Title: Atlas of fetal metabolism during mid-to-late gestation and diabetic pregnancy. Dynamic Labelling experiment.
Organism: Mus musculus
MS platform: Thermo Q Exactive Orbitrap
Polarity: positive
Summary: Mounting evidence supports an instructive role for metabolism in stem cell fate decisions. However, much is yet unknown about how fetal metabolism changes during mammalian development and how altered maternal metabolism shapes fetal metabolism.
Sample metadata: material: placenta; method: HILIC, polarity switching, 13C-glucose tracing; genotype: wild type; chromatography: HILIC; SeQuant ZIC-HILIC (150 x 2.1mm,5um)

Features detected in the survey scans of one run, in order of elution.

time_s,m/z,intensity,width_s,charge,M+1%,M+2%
692,145.133,1.2e4,24,-,-,-
692,714.556,5.6e3,34,3,116,-
692,120.055,2.7e3,78,-,-,-
692,171.100,2.7e3,34,-,-,-
696,714.639,6.8e3,34,-,-,-
696,371.022,2.5e3,48,-,-,-
696,105.070,2.4e3,34,-,-,-
699,288.227,1.4e4,17,-,-,-
699,266.896,7.8e3,113,-,-,-
699,278.902,5.3e3,116,-,-,-
699,264.888,5.0e3,116,-,-,-
699,714.807,4.8e3,58,-,-,-
699,326.880,4.1e3,106,-,-,-
699,240.170,4.1e3,72,-,-,-
699,137.025,3.3e3,167,-,-,-
699,452.319,2.6e3,41,-,-,-
699,169.097,2.4e3,82,-,-,-
702,144.927,5.8e4,126,-,-,-
702,175.144,1.3e4,17,-,-,-
702,180.903,6.0e3,123,-,-,-
702,332.867,5.7e3,82,-,-,-
702,184.919,5.5e3,113,-,-,-
702,779.606,4.6e3,27,-,-,-
702,714.974,3.9e3,20,-,-,-
702,398.839,3.6e3,48,-,-,-
702,185.153,3.4e3,74,-,-,-
702,120.966,2.6e3,45,-,-,-
705,130.086,7.0e4,20,1,7,-
705,168.946,2.9e4,126,-,-,-
705,190.156,1.6e4,17,-,-,-
705,144.138,1.3e4,24,-,-,-
705,304.898,9.0e3,129,-,-,-
705,233.149,7.0e3,14,-,-,-
705,138.055,6.9e3,126,-,-,-
705,140.959,6.8e3,75,-,-,-
705,113.109,6.4e3,270,-,-,-
705,292.875,5.6e3,48,-,-,-
705,344.891,5.5e3,113,-,-,-
705,126.055,5.3e3,17,-,-,-
705,322.909,5.0e3,116,-,-,-
